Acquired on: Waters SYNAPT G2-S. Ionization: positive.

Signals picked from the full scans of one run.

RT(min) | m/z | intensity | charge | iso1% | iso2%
0.12 | 460.192 | 3.9e2 | - | - | -
0.12 | 192.055 | 3.0e2 | - | - | -
0.16 | 158.002 | 4.2e2 | - | - | -
0.16 | 301.141 | 3.9e2 | - | - | -
0.16 | 95.085 | 3.8e2 | - | - | -
0.17 | 221.153 | 5.6e2 | - | - | -
0.21 | 815.646 | 3.6e2 | - | - | -
0.23 | 226.925 | 3.3e2 | - | - | -
0.24 | 575.099 | 5.9e2 | - | - | -
0.29 | 241.952 | 8.8e2 | - | - | -
0.31 | 106.004 | 7.8e3 | - | - | -
0.31 | 181.986 | 4.6e3 | - | - | -
0.31 | 145.035 | 1.8e3 | - | - | -
0.33 | 214.917 | 8.8e3 | - | - | -
0.33 | 104.009 | 7.7e3 | - | - | -
0.33 | 229.140 | 7.6e3 | - | - | -
0.33 | 158.096 | 7.1e3 | - | - | -
0.33 | 307.096 | 4.5e3 | - | - | -
0.33 | 445.263 | 4.4e3 | - | - | -
0.33 | 506.315 | 3.9e3 | - | - | -
0.33 | 489.290 | 3.8e3 | 1 | 46 | -
0.33 | 147.031 | 3.6e3 | - | - | -
0.33 | 194.935 | 3.4e3 | - | - | -
0.33 | 722.502 | 2.4e3 | - | - | -
0.33 | 399.122 | 2.2e3 | - | - | -
0.36 | 526.393 | 2.3e4 | 1 | 35 | -
0.36 | 570.419 | 2.1e4 | 1 | 48 | -
0.36 | 616.461 | 2.0e4 | 1 | 34 | -
0.36 | 614.446 | 2.0e4 | 1 | 53 | -
0.36 | 660.486 | 1.9e4 | 1 | 38 | -
0.36 | 528.409 | 1.9e4 | 1 | 25 | -
0.36 | 620.508 | 1.8e4 | 1 | 43 | 12
0.36 | 476.305 | 1.4e4 | 1 | 26 | -
0.36 | 520.331 | 1.4e4 | 1 | 32 | -
0.36 | 484.383 | 1.2e4 | 1 | 29 | -
0.36 | 482.368 | 1.1e4 | 1 | 43 | -
0.36 | 564.357 | 1.0e4 | 1 | 43 | -
0.36 | 133.086 | 1.0e4 | - | - | -
0.36 | 608.386 | 1.0e4 | 1 | 38 | -
0.36 | 432.279 | 9.5e3 | 1 | 18 | -
0.36 | 702.499 | 7.9e3 | 1 | 70 | -
0.36 | 682.420 | 6.5e3 | 1 | 45 | -
0.36 | 594.368 | 6.2e3 | 1 | 49 | -
0.36 | 638.394 | 6.1e3 | 1 | 51 | -
0.36 | 652.409 | 5.7e3 | 1 | 52 | -
0.36 | 550.341 | 5.5e3 | 1 | 39 | -
0.36 | 576.482 | 5.3e3 | 1 | 41 | -
0.36 | 423.260 | 5.1e3 | - | - | -
0.36 | 726.445 | 4.9e3 | 1 | 50 | -
0.36 | 230.889 | 4.6e3 | - | - | -
0.36 | 533.315 | 4.6e3 | - | - | -
0.36 | 440.357 | 4.6e3 | - | - | -
0.36 | 746.524 | 4.5e3 | 1 | 57 | -
0.36 | 770.472 | 4.1e3 | - | - | -
0.36 | 221.138 | 4.0e3 | - | - | -
0.36 | 577.342 | 3.7e3 | 1 | 56 | -
0.36 | 430.387 | 3.5e3 | - | - | -
0.36 | 637.465 | 3.4e3 | 2 | 58 | -
0.36 | 395.205 | 3.4e3 | - | - | -
0.36 | 621.367 | 3.1e3 | - | - | -
0.36 | 421.315 | 2.9e3 | - | - | -
0.36 | 590.424 | 2.8e3 | - | - | -
0.36 | 681.492 | 2.8e3 | 2 | 57 | -
0.36 | 438.342 | 2.7e3 | - | - | -
0.36 | 678.476 | 2.6e3 | - | - | -
0.36 | 192.940 | 2.5e3 | - | - | -
0.36 | 964.674 | 2.5e3 | - | - | -
0.36 | 659.981 | 2.5e3 | - | - | -
0.36 | 593.440 | 2.5e3 | 2 | 79 | -
0.36 | 401.236 | 2.4e3 | - | - | -
0.36 | 527.210 | 2.3e3 | - | - | -
0.36 | 250.177 | 2.3e3 | - | - | -
0.36 | 555.351 | 2.3e3 | - | - | -
0.36 | 441.319 | 2.3e3 | - | - | -
0.36 | 546.399 | 2.2e3 | - | - | -
0.36 | 480.799 | 2.1e3 | - | - | -
0.36 | 471.337 | 2.1e3 | - | - | -
0.36 | 892.537 | 2.1e3 | - | - | -
0.36 | 467.244 | 2.1e3 | - | - | -
0.36 | 615.954 | 2.1e3 | - | - | -
0.36 | 645.463 | 2.1e3 | - | - | -
0.36 | 215.127 | 2.1e3 | - | - | -
0.36 | 858.524 | 2.0e3 | - | - | -
0.36 | 549.413 | 1.9e3 | - | - | -
0.36 | 876.623 | 1.9e3 | - | - | -
0.36 | 440.812 | 1.9e3 | - | - | -
0.36 | 623.449 | 1.8e3 | - | - | -
0.36 | 517.861 | 1.5e3 | - | - | -
0.38 | 365.206 | 1.3e6 | 1 | 19 | 3
0.38 | 387.188 | 3.8e5 | 1 | 20 | 3
0.38 | 319.165 | 3.6e5 | 1 | 17 | 3
0.38 | 403.162 | 1.7e5 | 1 | 22 | 10
0.38 | 372.242 | 9.4e4 | 1 | 29 | 4
0.38 | 228.268 | 6.9e4 | 1 | 16 | -
0.38 | 708.560 | 6.3e4 | 1 | 40 | 11
0.38 | 752.586 | 6.0e4 | 1 | 43 | 11
0.38 | 256.299 | 4.6e4 | 1 | 21 | -
0.38 | 796.612 | 4.5e4 | 1 | 49 | 14
0.38 | 664.534 | 4.4e4 | 1 | 42 | 10
0.38 | 324.243 | 4.3e4 | 1 | 27 | -
0.38 | 149.023 | 4.0e4 | 1 | 10 | -
0.38 | 358.227 | 3.0e4 | 1 | 28 | -
0.38 | 840.638 | 2.8e4 | 1 | 49 | 15
0.38 | 309.278 | 2.1e4 | 1 | 22 | -
0.38 | 269.099 | 2.0e4 | 1 | 19 | -
0.38 | 572.435 | 2.0e4 | 1 | 31 | -
0.38 | 453.166 | 1.9e4 | 1 | 27 | 16
0.38 | 451.243 | 1.8e4 | 1 | 28 | -
0.38 | 288.289 | 1.8e4 | 1 | 21 | -
0.38 | 415.211 | 1.7e4 | 1 | 32 | -
0.38 | 884.664 | 1.7e4 | 1 | 46 | 16
0.38 | 284.330 | 1.6e4 | 1 | 24 | -
0.38 | 704.513 | 1.5e4 | 1 | 48 | 13
0.38 | 415.252 | 1.4e4 | 1 | 24 | -
0.38 | 371.226 | 1.4e4 | - | - | -
0.38 | 244.263 | 1.3e4 | 1 | 15 | -
0.38 | 316.320 | 1.3e4 | 1 | 23 | -
0.38 | 658.472 | 1.3e4 | 1 | 64 | -
0.38 | 530.232 | 1.2e4 | 1 | 47 | -
0.38 | 459.279 | 1.1e4 | - | - | -
0.38 | 748.539 | 1.1e4 | 1 | 43 | -
0.38 | 243.158 | 1.0e4 | - | - | -
0.38 | 327.201 | 1.0e4 | - | - | -
0.38 | 296.211 | 9.2e3 | 1 | 26 | -
0.38 | 119.086 | 8.9e3 | - | - | -
0.38 | 503.304 | 8.5e3 | 1 | 38 | 28
0.38 | 547.329 | 8.1e3 | 1 | 43 | -
0.38 | 928.690 | 7.8e3 | 1 | 59 | 20
0.38 | 197.117 | 7.4e3 | - | - | -
0.38 | 177.112 | 6.9e3 | - | - | -
0.38 | 310.310 | 6.9e3 | 1 | 24 | -
0.38 | 163.039 | 6.7e3 | - | - | -
0.38 | 181.101 | 6.5e3 | - | - | -
0.38 | 489.202 | 6.5e3 | 1 | 30 | -
0.38 | 295.194 | 6.5e3 | - | - | -
0.38 | 792.565 | 6.4e3 | 1 | 38 | -
0.38 | 337.176 | 6.4e3 | - | - | -
0.38 | 323.225 | 6.4e3 | - | - | -
0.38 | 445.366 | 6.3e3 | 1 | 38 | -
0.38 | 272.294 | 6.2e3 | - | - | -
0.38 | 473.225 | 6.1e3 | 1 | 35 | -
0.38 | 405.201 | 5.9e3 | - | - | -
0.38 | 130.159 | 5.9e3 | - | - | -
0.38 | 123.055 | 5.7e3 | - | - | -
0.38 | 151.075 | 5.5e3 | - | - | -
0.38 | 273.123 | 5.5e3 | - | - | -
0.38 | 363.190 | 5.4e3 | - | - | -
0.38 | 196.133 | 5.3e3 | - | - | -
0.38 | 427.356 | 5.2e3 | - | - | -
0.38 | 388.252 | 4.8e3 | - | - | -
0.38 | 443.266 | 4.7e3 | - | - | -
0.38 | 124.039 | 4.7e3 | - | - | -
0.38 | 509.367 | 4.6e3 | 1 | 45 | -
0.38 | 553.392 | 4.6e3 | 1 | 51 | -
0.38 | 429.371 | 4.6e3 | - | - | -
0.38 | 344.211 | 4.6e3 | - | - | -
0.38 | 89.060 | 4.5e3 | - | - | -
0.38 | 121.028 | 4.5e3 | - | - | -
0.38 | 150.091 | 4.4e3 | - | - | -
0.38 | 311.293 | 4.4e3 | - | - | -
0.38 | 358.979 | 4.3e3 | - | - | -
0.38 | 696.435 | 4.3e3 | 1 | 36 | -
0.38 | 423.330 | 4.3e3 | - | - | -
0.38 | 449.158 | 4.2e3 | - | - | -
0.38 | 467.356 | 4.2e3 | - | - | -
0.38 | 621.274 | 4.1e3 | 1 | 50 | -
0.38 | 511.382 | 4.1e3 | - | - | -
0.38 | 516.242 | 4.1e3 | 1 | 55 | -
0.38 | 465.341 | 4.1e3 | - | - | -
0.38 | 332.330 | 3.8e3 | - | - | -
0.38 | 353.265 | 3.6e3 | - | - | -
0.38 | 637.303 | 3.6e3 | - | - | -
0.38 | 283.174 | 3.6e3 | - | - | -
0.38 | 836.591 | 3.6e3 | - | - | -
0.38 | 972.716 | 3.4e3 | 1 | 64 | -
0.38 | 437.172 | 3.4e3 | - | - | -
0.38 | 301.154 | 3.3e3 | - | - | -
0.38 | 325.227 | 3.2e3 | - | - | -
0.38 | 449.227 | 3.2e3 | - | - | -
0.38 | 380.224 | 3.1e3 | - | - | -
0.38 | 352.193 | 3.1e3 | - | - | -
0.38 | 665.394 | 3.1e3 | - | - | -
0.38 | 339.198 | 3.0e3 | - | - | -
0.38 | 399.271 | 3.0e3 | - | - | -
0.38 | 106.029 | 3.0e3 | - | - | -
0.38 | 360.977 | 2.9e3 | - | - | -
0.38 | 549.336 | 2.9e3 | - | - | -
0.38 | 422.293 | 2.9e3 | - | - | -
0.38 | 740.462 | 2.9e3 | - | - | -
0.38 | 428.361 | 2.8e3 | - | - | -
0.38 | 634.449 | 2.8e3 | - | - | -
0.38 | 317.149 | 2.8e3 | - | - | -
0.38 | 311.166 | 2.8e3 | - | - | -
0.38 | 413.376 | 2.8e3 | - | - | -
0.38 | 814.498 | 2.7e3 | - | - | -
0.38 | 368.425 | 2.7e3 | - | - | -
0.38 | 344.351 | 2.7e3 | - | - | -
0.38 | 402.357 | 2.6e3 | - | - | -
0.38 | 400.167 | 2.6e3 | - | - | -
0.38 | 91.054 | 2.6e3 | - | - | -
0.38 | 631.419 | 2.6e3 | - | - | -
0.38 | 379.223 | 2.6e3 | - | - | -
0.38 | 511.271 | 2.6e3 | - | - | -
0.38 | 790.548 | 2.6e3 | - | - | -
0.38 | 266.171 | 2.5e3 | - | - | -
0.38 | 784.487 | 2.5e3 | - | - | -
0.38 | 105.070 | 2.5e3 | - | - | -
0.38 | 709.420 | 2.5e3 | - | - | -
0.38 | 325.273 | 2.4e3 | - | - | -
0.38 | 528.215 | 2.4e3 | - | - | -
0.38 | 540.459 | 2.4e3 | - | - | -
0.38 | 804.488 | 2.3e3 | - | - | -
0.38 | 423.218 | 2.3e3 | - | - | -
0.38 | 265.164 | 2.3e3 | - | - | -
0.38 | 336.325 | 2.2e3 | - | - | -
0.38 | 920.650 | 2.2e3 | - | - | -
0.38 | 418.800 | 2.2e3 | - | - | -
0.38 | 622.368 | 2.2e3 | - | - | -
0.38 | 409.345 | 2.1e3 | - | - | -
0.38 | 226.180 | 2.1e3 | - | - | -
0.38 | 880.618 | 2.1e3 | - | - | -
0.38 | 723.517 | 2.1e3 | - | - | -
0.38 | 766.528 | 2.1e3 | - | - | -
0.38 | 342.238 | 2.1e3 | - | - | -
0.38 | 123.080 | 2.1e3 | - | - | -
0.38 | 1016.742 | 2.0e3 | - | - | -
0.38 | 823.312 | 2.0e3 | - | - | -
0.38 | 440.213 | 2.0e3 | - | - | -
0.38 | 535.263 | 2.0e3 | - | - | -
0.38 | 379.305 | 2.0e3 | - | - | -
0.38 | 471.209 | 2.0e3 | - | - | -
0.38 | 848.511 | 2.0e3 | - | - | -
0.38 | 601.437 | 1.9e3 | - | - | -
0.38 | 180.175 | 1.9e3 | - | - | -
0.38 | 458.787 | 1.9e3 | - | - | -
0.38 | 374.221 | 1.9e3 | - | - | -
0.38 | 327.230 | 1.8e3 | - | - | -
0.38 | 760.462 | 1.8e3 | - | - | -
0.38 | 355.226 | 1.8e3 | - | - | -
0.38 | 680.526 | 1.7e3 | - | - | -
0.38 | 499.359 | 1.7e3 | - | - | -
0.38 | 431.350 | 1.7e3 | - | - | -
0.38 | 502.373 | 1.6e3 | - | - | -
0.38 | 688.489 | 1.6e3 | - | - | -
0.38 | 240.232 | 1.5e3 | - | - | -
0.40 | 338.341 | 1.4e5 | 1 | 24 | 3
0.40 | 227.200 | 6.1e4 | 1 | 17 | -
0.40 | 341.304 | 3.3e4 | 1 | 25 | -
0.40 | 437.192 | 1.6e4 | 1 | 29 | 77
0.40 | 321.315 | 1.3e4 | 1 | 27 | -
0.40 | 313.273 | 1.2e4 | 1 | 25 | -
0.40 | 487.323 | 1.0e4 | 1 | 28 | -
0.40 | 531.349 | 9.5e3 | 1 | 31 | -
0.40 | 245.078 | 8.1e3 | - | - | -
0.40 | 381.297 | 7.6e3 | 1 | 26 | -
0.40 | 443.297 | 7.6e3 | - | - | -
0.40 | 729.490 | 7.2e3 | 1 | 52 | -
0.40 | 349.182 | 7.0e3 | - | - | -
0.40 | 271.262 | 6.8e3 | - | - | -
0.40 | 393.209 | 6.3e3 | - | - | -
0.40 | 685.465 | 6.2e3 | 1 | 42 | -
0.40 | 360.323 | 6.2e3 | - | - | -
0.40 | 437.234 | 6.1e3 | - | - | -
0.40 | 411.361 | 6.0e3 | 1 | 31 | -
0.40 | 305.156 | 5.8e3 | - | - | -
0.40 | 481.261 | 5.3e3 | - | - | -
0.40 | 599.430 | 5.3e3 | 1 | 45 | -
0.40 | 395.366 | 5.1e3 | 1 | 32 | -
0.40 | 188.648 | 5.1e3 | - | - | -
0.40 | 525.287 | 4.6e3 | - | - | -
0.40 | 635.380 | 4.5e3 | 1 | 62 | -
0.40 | 641.440 | 4.4e3 | 1 | 57 | -
0.40 | 597.416 | 4.4e3 | 1 | 53 | -
0.40 | 619.402 | 4.4e3 | - | - | -
0.40 | 303.304 | 4.1e3 | - | - | -
0.40 | 533.365 | 3.9e3 | - | - | -
0.40 | 577.390 | 3.9e3 | 1 | 46 | -
0.40 | 647.411 | 3.8e3 | - | - | -
0.40 | 261.130 | 3.8e3 | - | - | -
0.40 | 599.323 | 3.8e3 | - | - | -
0.40 | 817.541 | 3.6e3 | - | - | -
0.40 | 555.408 | 3.6e3 | - | - | -
0.40 | 489.336 | 3.5e3 | - | - | -
0.40 | 569.312 | 3.5e3 | - | - | -
0.40 | 383.085 | 3.5e3 | - | - | -
0.40 | 621.415 | 3.4e3 | - | - | -
0.40 | 97.969 | 3.4e3 | - | - | -
0.40 | 555.297 | 3.4e3 | - | - | -
0.40 | 613.339 | 3.2e3 | - | - | -
0.40 | 643.349 | 3.0e3 | - | - | -
0.40 | 453.208 | 3.0e3 | - | - | -
0.40 | 637.388 | 3.0e3 | - | - | -
0.40 | 679.406 | 2.9e3 | - | - | -
0.40 | 445.312 | 2.9e3 | - | - | -
0.40 | 643.460 | 2.8e3 | - | - | -
0.40 | 441.296 | 2.6e3 | - | - | -
0.40 | 497.236 | 2.6e3 | - | - | -
0.40 | 731.401 | 2.3e3 | - | - | -
0.40 | 385.173 | 2.3e3 | - | - | -
0.40 | 687.485 | 2.3e3 | - | - | -
0.40 | 285.094 | 2.3e3 | - | - | -
0.40 | 436.165 | 2.2e3 | - | - | -
0.40 | 443.351 | 2.1e3 | - | - | -
0.40 | 681.416 | 2.1e3 | - | - | -
0.40 | 335.166 | 2.1e3 | - | - | -
0.40 | 608.344 | 2.0e3 | - | - | -
0.40 | 524.250 | 2.0e3 | - | - | -
0.40 | 282.279 | 1.9e3 | - | - | -
0.40 | 593.363 | 1.9e3 | - | - | -
0.40 | 366.373 | 1.8e3 | - | - | -
0.40 | 753.445 | 1.6e3 | - | - | -
0.40 | 388.237 | 1.6e3 | - | - | -
0.40 | 163.148 | 1.4e3 | - | - | -
0.41 | 625.463 | 2.3e4 | 1 | 40 | 13
0.41 | 669.489 | 2.1e4 | 1 | 52 | -
0.41 | 713.515 | 1.6e4 | 1 | 58 | 21
0.41 | 581.437 | 1.3e4 | 1 | 35 | -
0.41 | 757.542 | 1.1e4 | 1 | 63 | -
0.41 | 397.382 | 8.6e3 | 1 | 35 | -
0.41 | 299.294 | 8.4e3 | 1 | 25 | -
0.41 | 801.568 | 8.3e3 | 1 | 62 | -
0.41 | 575.375 | 6.6e3 | 1 | 43 | -
0.41 | 773.515 | 6.2e3 | 1 | 51 | -
0.41 | 591.354 | 5.7e3 | 1 | 47 | -
0.41 | 845.593 | 5.1e3 | 1 | 64 | -
0.41 | 537.411 | 4.0e3 | - | - | -
0.41 | 580.313 | 3.5e3 | 1 | 50 | -
0.41 | 687.375 | 3.0e3 | - | - | -
0.41 | 709.467 | 2.9e3 | - | - | -
0.41 | 861.569 | 2.8e3 | - | - | -
0.41 | 489.209 | 2.7e3 | - | - | -
0.41 | 889.621 | 2.5e3 | 1 | 88 | -
0.41 | 692.566 | 2.1e3 | - | - | -
0.41 | 372.218 | 2.1e3 | - | - | -
0.41 | 332.192 | 2.0e3 | - | - | -
0.41 | 283.262 | 2.0e3 | - | - | -
0.41 | 312.325 | 1.7e3 | - | - | -
0.41 | 95.086 | 1.7e3 | - | - | -
0.41 | 247.241 | 1.5e3 | - | - | -
0.43 | 663.452 | 3.1e4 | 1 | 49 | 22
0.43 | 685.434 | 9.6e3 | 1 | 45 | -
0.43 | 607.389 | 6.7e3 | - | - | -
0.43 | 551.327 | 3.2e3 | - | - | -
0.43 | 265.252 | 3.1e3 | - | - | -
0.43 | 392.156 | 3.1e3 | - | - | -
0.43 | 495.265 | 2.6e3 | - | - | -
0.43 | 371.716 | 2.3e3 | - | - | -
0.43 | 550.627 | 1.8e3 | - | - | -
0.45 | 701.407 | 1.0e4 | 1 | 45 | 28
0.48 | 175.096 | 1.1e3 | - | - | -
0.48 | 371.161 | 1.1e3 | - | - | -
0.48 | 615.500 | 9.5e2 | - | - | -
0.52 | 181.144 | 1.5e3 | - | - | -
0.52 | 209.153 | 6.7e2 | - | - | -
0.54 | 135.067 | 1.2e3 | - | - | -
0.54 | 166.133 | 1.1e3 | - | - | -
0.54 | 206.139 | 8.9e2 | - | - | -
0.54 | 99.092 | 6.4e2 | - | - | -
0.54 | 196.119 | 5.4e2 | - | - | -
0.55 | 647.456 | 1.7e3 | - | - | -
0.55 | 96.080 | 8.8e2 | - | - | -
0.55 | 619.527 | 5.7e2 | - | - | -
0.55 | 130.008 | 5.6e2 | - | - | -
0.55 | 232.155 | 4.4e2 | - | - | -
0.55 | 719.520 | 3.8e2 | - | - | -
0.57 | 365.147 | 6.5e2 | - | - | -
0.57 | 608.374 | 5.7e2 | - | - | -
0.57 | 168.150 | 5.4e2 | - | - | -
0.57 | 221.116 | 4.5e2 | - | - | -
0.59 | 721.559 | 8.6e2 | - | - | -
0.59 | 195.160 | 8.0e2 | - | - | -
0.59 | 183.160 | 7.9e2 | - | - | -
0.59 | 208.154 | 7.1e2 | - | - | -
0.59 | 616.502 | 6.2e2 | - | - | -
0.59 | 243.135 | 4.5e2 | - | - | -
0.59 | 113.071 | 4.3e2 | - | - | -
0.59 | 127.107 | 4.3e2 | - | - | -
0.59 | 425.325 | 4.1e2 | - | - | -
0.59 | 251.162 | 3.3e2 | - | - | -
0.60 | 154.134 | 1.4e3 | - | - | -
0.60 | 139.098 | 1.3e3 | - | - | -
0.60 | 335.125 | 5.9e2 | - | - | -
0.60 | 149.013 | 4.5e2 | - | - | -
0.60 | 124.965 | 4.4e2 | - | - | -
0.60 | 93.974 | 3.9e2 | - | - | -
0.60 | 219.159 | 3.2e2 | - | - | -
0.62 | 580.535 | 6.3e2 | - | - | -
0.62 | 207.123 | 5.2e2 | - | - | -
0.62 | 614.448 | 3.8e2 | - | - | -
0.62 | 130.098 | 3.3e2 | - | - | -
0.64 | 113.093 | 5.5e2 | - | - | -
0.64 | 123.076 | 5.2e2 | - | - | -
0.64 | 654.461 | 4.6e2 | - | - | -
0.64 | 230.248 | 3.8e2 | - | - | -
0.67 | 184.885 | 8.8e2 | - | - | -
0.67 | 279.159 | 5.4e2 | - | - | -
0.67 | 279.863 | 4.8e2 | - | - | -
0.67 | 506.186 | 4.2e2 | - | - | -
0.67 | 113.059 | 3.4e2 | - | - | -
0.69 | 233.081 | 4.8e2 | - | - | -
